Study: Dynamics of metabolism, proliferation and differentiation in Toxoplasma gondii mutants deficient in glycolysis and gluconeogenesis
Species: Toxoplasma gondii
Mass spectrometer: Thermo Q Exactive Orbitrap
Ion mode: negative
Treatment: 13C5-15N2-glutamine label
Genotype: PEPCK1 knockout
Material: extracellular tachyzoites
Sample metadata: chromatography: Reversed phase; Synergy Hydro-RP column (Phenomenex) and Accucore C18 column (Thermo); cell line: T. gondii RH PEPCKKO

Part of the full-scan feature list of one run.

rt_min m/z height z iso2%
15.16 818.502 2.8e5 - -
15.16 702.322 2.5e5 1 -
15.16 608.319 1.3e5 - -
15.16 583.337 9.9e4 - -
15.16 673.346 7.9e4 - -
15.16 886.490 7.9e4 - -
15.16 301.155 1.9e5 - -
15.17 329.270 6.5e4 - -
15.17 230.155 2.5e5 - -
15.17 494.242 1.3e5 - -
15.17 298.247 1.2e5 - -
15.17 325.275 1.2e5 - -
15.17 326.119 1.0e5 - -
15.17 638.277 9.9e4 - -
15.17 369.143 9.2e4 - -
15.17 572.259 8.0e4 - -
15.17 447.159 7.0e4 - -
15.18 558.315 3.5e5 - -
15.18 764.545 1.3e5 - -
15.18 215.092 1.1e5 - -
15.18 350.195 1.0e5 - -
15.18 563.339 9.5e4 - -
15.18 626.303 8.7e4 - -
15.18 569.356 7.5e4 - -
15.18 239.092 6.9e4 - -
15.18 379.172 3.2e5 1 -
15.18 605.358 2.3e5 1 -
15.18 530.303 1.6e5 - -
15.18 819.505 1.5e5 - -
15.18 343.122 1.2e5 - -
15.18 505.275 9.2e4 - -
15.18 281.249 6.2e4 - -
15.19 289.202 2.0e5 - -
15.19 381.276 1.8e5 - -
15.19 279.173 9.8e4 - -
15.19 577.467 2.7e5 1 -
15.19 438.300 1.1e5 - -
15.19 734.445 9.8e4 - -
15.19 506.325 7.1e4 - -
15.20 371.237 1.4e5 - -
15.20 559.319 9.6e4 - -
15.20 396.259 6.2e4 - -
15.20 818.592 8.3e4 1 -
15.21 732.545 1.2e5 - -
15.21 341.233 7.7e4 - -
15.21 406.309 1.0e5 - -
15.21 820.505 6.1e4 - -
15.22 423.295 6.6e4 - -
15.23 299.259 2.8e5 1 -
15.23 416.339 1.6e5 - -
15.23 315.172 1.5e5 - -
15.24 219.087 6.8e4 - -
15.24 346.145 1.8e5 1 -
15.24 341.176 7.7e4 - -
15.24 574.958 7.4e4 - -
15.24 770.309 6.9e4 - -
15.24 612.330 6.4e4 - -
15.24 569.104 7.4e4 - -
15.25 831.661 8.2e4 - -
15.26 102.956 2.9e5 - -
15.26 186.084 1.4e5 - -
15.26 257.139 6.2e4 - -
15.30 397.182 1.2e5 - -
15.30 323.106 6.2e4 - -
15.30 429.193 1.5e5 1 -
15.30 120.995 9.6e4 - -
15.30 341.234 7.1e4 - -
15.31 172.069 1.5e5 - -
15.31 233.103 1.4e5 - -
15.31 134.048 1.3e5 - -
15.31 283.192 1.3e5 - -
15.31 433.189 9.3e4 - -
15.31 229.108 7.5e4 - -
15.33 129.018 3.2e5 - -
15.33 431.193 1.0e5 - -
15.33 284.114 6.8e4 - -
15.33 275.114 6.5e4 - -
15.33 433.141 6.3e4 - -
15.34 697.292 6.1e4 - -
15.35 337.200 8.7e4 - -
15.35 459.333 7.3e4 - -
15.35 530.287 6.9e4 - -
15.35 449.304 6.6e4 - -
15.36 211.061 6.7e4 - -
15.36 174.886 6.6e4 - -
15.36 243.124 6.5e4 - -
15.37 287.971 1.0e5 - -
15.39 416.284 1.1e5 - -
15.40 621.305 7.3e4 - -
15.40 834.616 6.7e4 - -
15.40 395.292 6.1e4 - -
15.41 858.679 2.0e5 - -
15.41 796.512 1.4e5 - -
15.41 509.289 7.0e4 - -
15.41 367.244 6.8e4 - -
15.41 794.547 6.4e4 - -
15.41 722.507 1.1e5 - -
15.41 785.515 1.0e5 - -
15.41 506.289 1.0e5 - -
15.42 771.497 2.5e5 - -
